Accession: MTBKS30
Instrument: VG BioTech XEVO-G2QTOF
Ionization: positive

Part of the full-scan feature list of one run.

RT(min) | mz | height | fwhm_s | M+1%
11.59 | 941.631 | 3.6e2 | 5 | -
11.59 | 810.569 | 2.6e2 | 6 | -
11.59 | 810.531 | 2.2e2 | 10 | -
11.59 | 525.219 | 2.1e2 | 18 | -
11.59 | 480.427 | 1.8e2 | 7 | -
11.59 | 202.183 | 1.7e2 | 7 | -
11.59 | 129.065 | 1.6e2 | 8 | -
11.59 | 552.480 | 1.5e2 | 5 | -
11.59 | 275.130 | 1.3e2 | 10 | -
11.59 | 591.393 | 1.2e2 | 8 | -
11.62 | 545.370 | 3.5e2 | 8 | -
11.62 | 281.252 | 1.3e2 | 11 | -
11.63 | 240.157 | 3.6e2 | 8 | -
11.63 | 363.161 | 1.3e2 | 7 | -
11.63 | 425.164 | 1.1e2 | 15 | -
11.64 | 146.978 | 3.3e2 | 6 | -
11.64 | 381.162 | 2.9e2 | 18 | -
11.64 | 202.176 | 1.9e2 | 2 | -
11.64 | 187.122 | 1.7e2 | 7 | -
11.65 | 349.171 | 2.0e2 | 5 | -
11.65 | 365.160 | 1.9e2 | 6 | -
11.65 | 354.404 | 1.8e2 | 8 | -
11.66 | 513.298 | 1.4e2 | 3 | -
11.67 | 351.197 | 3.3e2 | 8 | -
11.67 | 189.963 | 1.7e2 | 8 | -
11.67 | 501.376 | 1.5e2 | 8 | -
11.67 | 479.831 | 1.4e2 | 3 | -
11.67 | 811.530 | 1.3e2 | 4 | -
11.67 | 112.083 | 2.4e2 | 10 | -
11.68 | 254.152 | 3.2e2 | 5 | -
11.68 | 102.091 | 1.3e2 | 13 | -
11.68 | 240.152 | 1.3e2 | 6 | -
11.68 | 198.150 | 1.2e2 | 3 | -
11.68 | 634.452 | 1.2e2 | 8 | -
11.69 | 367.187 | 3.9e2 | 12 | -
11.69 | 721.492 | 3.2e2 | 3 | -
11.69 | 236.143 | 3.2e2 | 8 | -
11.69 | 525.232 | 1.8e2 | 2 | -
11.69 | 338.336 | 1.6e2 | 6 | -
11.69 | 441.262 | 1.6e2 | 7 | -
11.69 | 182.188 | 1.3e2 | 5 | -
11.69 | 422.297 | 1.2e2 | 11 | -
11.70 | 240.161 | 2.7e2 | 10 | -
11.70 | 231.101 | 1.8e2 | 4 | -
11.70 | 565.152 | 1.8e2 | 6 | -
11.70 | 809.523 | 1.7e2 | 2 | -
11.70 | 284.329 | 1.3e2 | 3 | -
11.71 | 354.408 | 3.2e2 | 8 | -
11.71 | 235.179 | 2.0e2 | 8 | -
11.71 | 413.164 | 1.5e2 | 2 | -
11.72 | 200.164 | 2.0e2 | 6 | -
11.72 | 158.114 | 1.9e2 | 6 | -
11.72 | 139.915 | 1.6e2 | 14 | -
11.72 | 419.333 | 1.4e2 | 6 | -
11.72 | 277.106 | 1.4e2 | 5 | -
11.72 | 187.130 | 1.2e2 | 5 | -
11.76 | 353.196 | 2.2e2 | 4 | -
11.76 | 86.077 | 1.5e2 | 6 | -
11.76 | 638.395 | 1.2e2 | 7 | -
11.77 | 336.199 | 1.3e2 | 14 | -
11.78 | 353.220 | 1.7e2 | 5 | -
11.79 | 158.118 | 2.5e2 | 16 | -
11.79 | 146.983 | 2.3e2 | 3 | -
11.79 | 337.210 | 1.9e2 | 6 | -
11.79 | 184.984 | 1.7e2 | 5 | -
11.80 | 146.980 | 4.0e2 | 7 | -
11.80 | 189.957 | 1.2e2 | 3 | -
11.80 | 273.110 | 1.2e2 | 6 | -
11.80 | 182.191 | 1.5e2 | 4 | -
11.81 | 207.157 | 2.3e2 | 3 | -
11.81 | 363.163 | 1.9e2 | 4 | -
11.81 | 226.174 | 1.7e2 | 4 | -
11.81 | 429.001 | 1.3e2 | 7 | -
11.81 | 251.186 | 1.1e2 | 9 | -
11.82 | 254.154 | 3.5e2 | 9 | -
11.82 | 365.155 | 1.7e2 | 5 | -
11.83 | 225.165 | 3.9e2 | 9 | -
11.83 | 637.425 | 2.2e2 | 8 | -
11.83 | 413.180 | 1.6e2 | 10 | -
11.83 | 277.101 | 1.4e2 | 4 | -
11.83 | 815.492 | 1.2e2 | 7 | -
11.83 | 441.259 | 1.2e2 | 9 | -
11.84 | 235.178 | 2.1e2 | 10 | -
11.84 | 275.125 | 1.8e2 | 8 | -
11.84 | 132.138 | 1.4e2 | 7 | -
11.84 | 383.189 | 1.2e2 | 3 | -
11.85 | 381.173 | 2.2e2 | 18 | -
11.85 | 200.168 | 2.0e2 | 7 | -
11.85 | 222.851 | 1.3e2 | 5 | -
11.85 | 397.155 | 1.2e2 | 9 | -
11.86 | 363.158 | 3.6e2 | 5 | -
11.86 | 349.171 | 3.0e2 | 6 | -
11.86 | 548.825 | 3.0e2 | 8 | -
11.86 | 351.185 | 3.0e2 | 6 | -
11.86 | 207.163 | 1.6e2 | 7 | -
11.89 | 228.194 | 3.7e2 | 4 | -
11.89 | 231.101 | 2.8e2 | 10 | -
11.89 | 493.836 | 2.4e2 | 8 | -
11.89 | 565.151 | 1.5e2 | 6 | -
11.89 | 111.018 | 1.5e2 | 5 | -
11.90 | 1013.676 | 3.0e2 | 5 | -
11.90 | 321.310 | 3.0e2 | 5 | -
11.90 | 838.559 | 2.5e2 | 3 | -
11.90 | 100.076 | 2.0e2 | 14 | -
11.90 | 570.351 | 1.9e2 | 9 | 46
11.90 | 353.188 | 1.2e2 | 5 | -
11.91 | 549.337 | 2.3e2 | 3 | -
11.91 | 516.356 | 2.2e2 | 3 | -
11.91 | 365.163 | 2.1e2 | 9 | -
11.92 | 482.291 | 1.7e2 | 8 | -
11.92 | 233.082 | 1.6e2 | 6 | -
11.92 | 793.577 | 1.4e2 | 6 | -
11.93 | 146.981 | 3.4e2 | 4 | -
11.93 | 233.075 | 2.8e2 | 7 | -
11.93 | 187.124 | 2.7e2 | 13 | -
11.93 | 122.923 | 2.2e2 | 7 | -
11.93 | 485.327 | 1.9e2 | 4 | -
11.93 | 129.067 | 1.4e2 | 22 | -
11.93 | 1014.695 | 1.3e2 | 4 | -
11.93 | 164.936 | 1.2e2 | 13 | -
11.94 | 548.841 | 2.4e2 | 13 | -
11.94 | 226.180 | 2.1e2 | 7 | -
11.94 | 570.846 | 1.8e2 | 8 | -
11.94 | 428.998 | 1.4e2 | 7 | -
11.95 | 1057.701 | 1.5e2 | 4 | -
11.95 | 125.086 | 1.3e2 | 8 | -
11.95 | 282.222 | 1.3e2 | 4 | -
11.96 | 504.800 | 3.0e2 | 4 | -
11.96 | 104.103 | 2.8e2 | 5 | -
11.96 | 111.020 | 2.6e2 | 8 | -
11.96 | 1013.700 | 2.5e2 | 5 | -
11.96 | 198.149 | 2.4e2 | 5 | -
11.96 | 381.164 | 2.0e2 | 5 | -
11.96 | 136.022 | 1.8e2 | 4 | -
11.96 | 347.177 | 1.6e2 | 5 | -
11.96 | 383.185 | 1.5e2 | 2 | -
11.96 | 149.023 | 1.4e2 | 9 | -
11.97 | 365.174 | 3.2e2 | 2 | -
11.97 | 277.104 | 1.3e2 | 4 | -
11.97 | 279.100 | 1.2e2 | 2 | -
11.98 | 839.569 | 2.8e2 | 6 | -
11.98 | 226.173 | 1.8e2 | 6 | -
11.98 | 1013.662 | 1.4e2 | 7 | -
11.98 | 751.536 | 1.3e2 | 4 | -
11.98 | 663.465 | 1.2e2 | 4 | -
11.98 | 409.167 | 1.2e2 | 4 | -
11.99 | 240.156 | 2.0e2 | 7 | -
11.99 | 772.603 | 1.6e2 | 7 | -
11.99 | 139.912 | 1.6e2 | 8 | -
11.99 | 351.189 | 3.9e2 | 8 | -
11.99 | 596.512 | 3.0e2 | 5 | -
11.99 | 728.589 | 1.9e2 | 7 | -
11.99 | 640.532 | 1.8e2 | 5 | -
12.00 | 925.604 | 3.4e2 | 6 | -
12.00 | 661.452 | 3.3e2 | 8 | -
12.00 | 618.440 | 1.9e2 | 4 | -
12.00 | 321.136 | 1.8e2 | 5 | -
12.00 | 707.509 | 1.6e2 | 5 | -
12.00 | 158.120 | 1.5e2 | 7 | -
12.03 | 130.155 | 3.3e2 | 6 | -
12.03 | 881.581 | 1.8e2 | 6 | -
12.03 | 415.194 | 1.4e2 | 14 | -
12.03 | 379.137 | 1.3e2 | 7 | -
12.03 | 504.817 | 1.2e2 | 8 | -
12.04 | 529.390 | 3.1e2 | 10 | -
12.04 | 337.209 | 2.5e2 | 4 | -
12.04 | 684.559 | 2.2e2 | 5 | -
12.04 | 526.822 | 1.5e2 | 6 | -
12.04 | 749.495 | 1.5e2 | 6 | -
12.05 | 381.176 | 2.2e2 | 2 | -
12.05 | 399.189 | 2.0e2 | 5 | -
12.05 | 573.395 | 1.3e2 | 4 | -
12.05 | 442.337 | 1.2e2 | 5 | -
12.05 | 206.882 | 1.2e2 | 3 | -
12.06 | 485.361 | 3.1e2 | 10 | -
12.06 | 189.962 | 2.3e2 | 4 | -
12.06 | 236.141 | 1.6e2 | 9 | -
12.06 | 235.182 | 1.5e2 | 4 | -
12.06 | 969.645 | 1.3e2 | 3 | -
12.06 | 235.132 | 1.3e2 | 6 | -
12.06 | 355.415 | 1.2e2 | 4 | -
12.06 | 102.089 | 1.2e2 | 9 | -
12.07 | 121.065 | 1.8e2 | 9 | -
12.07 | 254.162 | 1.7e2 | 3 | -
12.07 | 397.162 | 1.4e2 | 9 | -
12.08 | 750.517 | 1.6e2 | 3 | -
12.08 | 136.024 | 1.3e2 | 3 | -
12.09 | 207.159 | 1.7e2 | 2 | -
12.09 | 350.178 | 1.6e2 | 7 | -
12.09 | 185.117 | 2.3e2 | 3 | -
12.09 | 284.331 | 1.2e2 | 6 | -
12.11 | 367.184 | 3.8e2 | 10 | -
12.11 | 158.117 | 3.1e2 | 4 | -
12.11 | 363.150 | 3.0e2 | 8 | -
12.11 | 565.154 | 1.6e2 | 9 | -
12.11 | 129.064 | 1.2e2 | 11 | -
12.12 | 279.094 | 1.4e2 | 8 | -
12.13 | 365.170 | 3.2e2 | 11 | -
12.13 | 102.074 | 1.5e2 | 5 | -
12.14 | 112.084 | 2.3e2 | 8 | -
